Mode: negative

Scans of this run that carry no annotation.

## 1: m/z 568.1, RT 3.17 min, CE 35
[347.9 100]|[304.0 22]|[207.0 19]|[349.0 5]|[500.2 5]|[498.6 5]|[510.9 5]|[521.8 4]|[521.1 3]|[508.7 3]

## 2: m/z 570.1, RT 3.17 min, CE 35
[347.8 100]|[348.9 35]|[207.0 27]|[304.1 15]|[500.7 11]|[350.1 9]|[432.7 7]|[523.7 7]|[220.9 6]|[305.0 4]|[434.8 4]|[527.0 4]

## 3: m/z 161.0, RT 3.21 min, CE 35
[124.9 100]|[161.0 78]|[113.0 14]|[116.9 14]|[115.8 7]|[80.9 6]|[131.1 5]|[115.0 4]|[114.2 4]|[72.2 3]

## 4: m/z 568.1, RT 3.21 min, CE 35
[347.9 100]|[207.1 37]|[304.1 13]|[349.0 8]|[520.7 8]|[508.7 7]|[523.0 7]|[498.8 6]|[521.7 5]|[500.0 5]|[432.9 4]|[218.6 4]|[500.9 3]

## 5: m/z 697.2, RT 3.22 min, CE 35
[599.4 100]|[619.0 55]|[347.8 54]|[593.2 52]|[653.0 51]|[640.8 50]|[649.7 38]|[600.4 37]|[304.0 26]|[560.7 24]|[538.1 24]|[628.7 22]|[678.0 20]|[650.6 20]|[592.4 16]|[651.6 14]|[523.0 12]|[640.0 12]|[620.1 11]|[594.1 11]|[538.9 11]|[494.1 11]|[541.3 10]|[622.7 10]|[515.0 10]|[516.4 10]|[583.4 9]|[422.8 9]|[601.3 8]|[387.9 8]|[638.5 8]|[310.2 6]|[457.1 6]|[580.4 5]|[609.3 5]|[448.3 5]

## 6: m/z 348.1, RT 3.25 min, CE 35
[304.0 100]|[207.0 96]|[290.9 29]|[305.0 6]|[278.9 5]|[208.1 3]

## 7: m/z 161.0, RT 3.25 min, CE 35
[160.9 100]|[124.9 77]|[117.0 15]|[119.1 13]|[144.0 12]|[89.0 10]|[112.8 9]|[142.9 9]|[101.0 8]|[131.1 7]|[115.1 5]|[101.8 5]|[85.0 5]|[126.1 4]|[129.6 4]|[132.9 3]

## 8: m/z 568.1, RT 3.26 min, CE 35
[347.8 100]|[207.1 21]|[304.1 12]|[522.6 7]|[500.7 6]|[498.9 5]|[218.9 4]|[520.7 3]|[499.9 3]|[483.8 3]

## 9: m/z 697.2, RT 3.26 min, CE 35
[599.4 100]|[593.0 62]|[347.8 62]|[619.0 53]|[638.8 44]|[601.5 35]|[652.9 33]|[640.6 31]|[600.3 27]|[537.9 22]|[304.2 20]|[593.9 18]|[540.9 17]|[650.9 15]|[494.1 11]|[207.2 10]|[515.4 10]|[459.3 9]|[233.2 7]|[653.7 7]|[549.0 7]|[305.2 7]|[628.2 7]|[678.4 7]|[626.8 7]|[581.7 7]|[464.3 5]|[558.5 5]|[560.7 5]|[559.3 5]|[569.6 5]|[434.7 5]|[340.9 5]|[649.6 4]|[629.4 4]|[617.0 4]

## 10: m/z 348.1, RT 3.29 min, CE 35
[304.0 100]|[206.9 95]|[290.9 28]|[305.0 8]|[278.8 5]|[208.0 4]

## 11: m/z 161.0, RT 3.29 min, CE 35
[161.0 100]|[125.0 61]|[131.1 20]|[116.0 9]|[125.9 6]|[132.9 6]|[113.2 5]|[85.1 5]|[116.9 4]|[88.9 3]|[100.9 3]|[72.8 3]|[92.6 3]|[61.9 2]|[129.9 2]|[126.7 2]|[118.6 2]|[114.0 2]|[144.0 2]

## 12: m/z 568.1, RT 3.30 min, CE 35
[347.7 100]|[207.1 25]|[304.0 11]|[348.8 8]|[416.3 7]|[498.8 7]|[521.5 6]|[499.9 5]|[500.9 4]|[219.0 4]|[522.7 4]|[324.8 3]

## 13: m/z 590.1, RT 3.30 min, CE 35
[522.8 100]|[206.9 74]|[304.0 73]|[531.9 71]|[448.8 68]|[533.0 22]|[462.8 22]|[452.8 19]|[542.9 18]|[520.5 18]|[573.3 13]|[449.8 12]|[521.9 12]|[305.0 11]|[570.8 9]|[496.9 8]|[543.8 7]|[542.0 6]|[365.8 6]|[503.9 6]|[349.0 5]|[278.8 5]|[372.9 5]|[347.8 5]|[454.8 5]|[547.5 5]|[497.9 4]|[463.9 4]|[382.9 4]|[218.8 4]|[237.9 4]|[546.5 3]

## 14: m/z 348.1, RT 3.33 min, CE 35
[207.0 100]|[304.1 95]|[290.8 35]|[305.0 7]|[278.8 5]|[208.1 5]

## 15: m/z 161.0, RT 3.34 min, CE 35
[161.0 100]|[124.9 51]|[116.9 10]|[125.7 8]|[131.2 8]|[133.0 8]|[88.7 7]|[121.2 6]|[59.0 4]|[96.6 3]|[85.0 3]|[145.0 3]

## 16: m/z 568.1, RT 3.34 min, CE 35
[347.9 100]|[206.9 20]|[304.1 14]|[500.6 7]|[521.7 6]|[522.8 6]|[520.9 5]|[348.8 3]

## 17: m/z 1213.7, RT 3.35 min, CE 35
[710.9 100]|[1166.3 60]|[1182.0 59]|[428.8 43]|[1167.3 40]|[1164.3 39]|[471.0 35]|[669.0 33]|[1168.0 21]|[941.7 18]|[1024.7 18]|[1189.9 17]|[1063.3 13]|[1066.5 11]|[728.0 11]|[1085.0 9]

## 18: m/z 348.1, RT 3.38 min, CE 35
[304.0 100]|[206.9 98]|[290.9 29]|[305.0 5]|[278.9 5]|[208.0 4]

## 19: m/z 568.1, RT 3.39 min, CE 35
[347.9 100]|[304.1 16]|[207.0 13]|[521.9 7]|[498.7 6]|[500.8 4]|[520.8 4]|[218.9 3]

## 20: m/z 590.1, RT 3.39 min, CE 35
[522.7 100]|[448.9 67]|[304.1 58]|[532.0 56]|[207.0 42]|[520.5 20]|[543.9 18]|[449.9 17]|[533.0 16]|[496.8 15]|[500.8 13]|[572.3 12]|[305.1 11]|[462.7 11]|[545.8 10]|[521.5 9]|[453.9 7]|[279.0 7]|[502.8 7]|[497.9 6]|[343.8 6]|[367.8 4]|[402.0 4]|[534.2 4]|[494.1 4]|[452.8 4]|[341.7 4]|[208.0 4]|[525.9 3]|[370.9 3]|[542.7 3]

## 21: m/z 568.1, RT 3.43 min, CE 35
[347.9 100]|[207.0 32]|[304.1 17]|[520.9 9]|[500.3 5]|[510.5 5]|[498.8 4]|[521.8 4]|[508.7 4]|[348.8 3]|[218.9 3]

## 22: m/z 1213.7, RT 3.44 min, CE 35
[1193.1 100]|[1165.0 62]|[1126.2 44]|[1098.3 43]|[973.0 31]|[761.4 26]|[801.1 25]|[1166.0 21]|[870.8 20]|[710.8 19]|[819.6 18]|[1164.3 10]

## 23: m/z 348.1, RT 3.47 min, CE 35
[304.0 100]|[207.0 99]|[290.9 30]|[305.0 5]|[208.1 4]|[278.8 4]

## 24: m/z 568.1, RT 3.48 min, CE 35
[347.9 100]|[207.0 18]|[304.1 14]|[508.9 9]|[348.9 6]|[522.1 6]|[498.7 4]|[501.1 4]

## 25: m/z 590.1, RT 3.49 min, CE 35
[522.9 100]|[448.8 94]|[304.1 88]|[531.9 79]|[207.0 56]|[521.9 21]|[543.8 17]|[544.9 16]|[449.8 16]|[520.7 15]|[532.9 15]|[542.6 11]|[496.9 11]|[305.1 11]|[208.1 10]|[558.7 7]|[529.5 7]|[322.1 7]|[452.7 6]|[504.6 5]|[284.1 5]|[498.0 5]|[530.5 5]|[534.9 5]|[348.0 4]|[326.8 4]|[462.9 4]|[454.1 4]|[347.1 3]|[571.0 3]

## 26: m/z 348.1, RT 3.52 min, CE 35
[304.0 100]|[207.0 93]|[290.8 31]|[305.0 5]|[278.8 4]

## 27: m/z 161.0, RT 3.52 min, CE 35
[160.9 100]|[124.8 65]|[130.9 8]|[116.9 7]|[125.9 6]|[142.8 5]|[92.9 4]|[84.9 3]|[72.9 3]|[114.9 3]|[134.0 3]|[99.2 3]|[118.1 3]|[133.0 3]|[132.4 2]|[140.9 2]

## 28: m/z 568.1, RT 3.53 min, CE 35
[347.8 100]|[207.0 20]|[304.1 17]|[499.0 8]|[432.6 8]|[348.7 6]|[218.9 5]|[500.8 5]|[499.8 4]|[521.1 3]

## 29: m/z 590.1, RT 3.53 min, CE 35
[448.9 100]|[532.0 80]|[304.1 78]|[522.7 73]|[206.9 48]|[533.0 25]|[544.0 18]|[520.7 16]|[545.0 14]|[546.1 11]|[305.1 11]|[496.9 10]|[462.8 9]|[521.4 8]|[449.8 8]|[348.1 8]|[547.0 8]|[452.7 8]|[542.4 8]|[571.6 7]|[498.9 7]|[438.0 5]|[519.9 5]|[455.7 5]|[570.7 4]|[368.3 4]|[533.8 4]|[543.1 4]|[562.9 4]|[497.9 4]|[453.7 4]|[278.9 3]|[430.9 3]|[208.1 3]|[238.1 3]

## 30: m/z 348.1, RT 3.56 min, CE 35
[304.0 100]|[207.0 99]|[290.8 32]|[305.0 6]|[278.9 4]|[208.0 4]

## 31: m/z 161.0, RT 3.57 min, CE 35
[160.9 100]|[124.9 68]|[116.8 19]|[88.8 13]|[126.0 11]|[101.0 9]|[114.1 7]|[97.2 5]|[132.9 5]|[129.7 5]|[92.9 4]|[113.0 4]|[114.9 4]|[143.2 4]|[98.1 3]|[87.0 3]|[120.9 3]|[115.9 2]|[90.8 2]

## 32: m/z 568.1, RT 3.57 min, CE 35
[347.9 100]|[207.0 17]|[304.1 16]|[521.7 6]|[498.6 6]|[508.8 6]|[500.6 4]|[349.0 4]|[510.7 4]|[522.8 3]

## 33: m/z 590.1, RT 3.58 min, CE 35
[522.8 100]|[304.1 89]|[531.9 82]|[207.1 64]|[449.0 59]|[532.9 27]|[522.0 20]|[449.9 20]|[542.7 14]|[452.8 13]|[543.6 11]|[520.7 10]|[208.0 9]|[305.2 8]|[547.1 7]|[545.4 7]|[369.9 6]|[323.1 6]|[571.5 6]|[553.5 6]|[441.1 6]|[173.1 5]|[505.7 5]|[572.9 5]|[348.0 5]|[496.9 5]|[462.9 5]|[479.8 4]|[525.0 4]|[326.2 4]|[461.6 3]|[416.0 3]|[219.1 3]|[505.0 3]

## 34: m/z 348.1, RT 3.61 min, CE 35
[206.9 100]|[304.0 100]|[290.8 35]|[305.0 7]|[208.0 5]|[278.8 5]

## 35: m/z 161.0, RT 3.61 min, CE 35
[161.0 100]|[125.0 54]|[115.9 9]|[115.0 6]|[143.2 5]|[103.2 5]|[126.1 5]|[133.1 5]|[121.0 5]|[113.1 5]|[142.3 4]|[116.9 4]|[134.1 4]|[82.8 3]|[131.1 3]|[132.1 3]|[126.9 3]|[92.8 3]

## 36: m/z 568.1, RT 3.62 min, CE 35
[347.9 100]|[207.0 23]|[304.0 16]|[521.9 11]|[520.7 7]|[522.9 4]|[500.5 4]|[431.6 4]|[432.7 4]|[498.6 3]

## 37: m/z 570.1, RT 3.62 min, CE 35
[347.8 100]|[348.9 30]|[304.1 21]|[207.1 16]|[349.9 10]|[522.6 9]|[502.9 9]|[510.7 7]|[208.0 5]|[502.1 4]|[486.4 4]|[219.0 3]

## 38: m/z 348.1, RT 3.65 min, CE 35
[304.0 100]|[207.0 100]|[290.9 29]|[305.0 5]|[278.9 4]|[208.1 4]

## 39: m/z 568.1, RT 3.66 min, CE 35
[347.9 100]|[207.0 20]|[304.1 15]|[521.8 10]|[499.1 7]|[347.3 7]|[500.8 6]|[348.8 5]|[218.7 3]|[520.8 3]

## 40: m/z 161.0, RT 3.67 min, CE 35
[160.9 100]|[125.0 57]|[132.9 7]|[130.9 6]|[118.8 5]|[114.9 4]|[87.0 4]|[112.9 3]|[117.2 3]|[143.0 3]|[126.2 2]|[120.9 2]|[143.9 2]
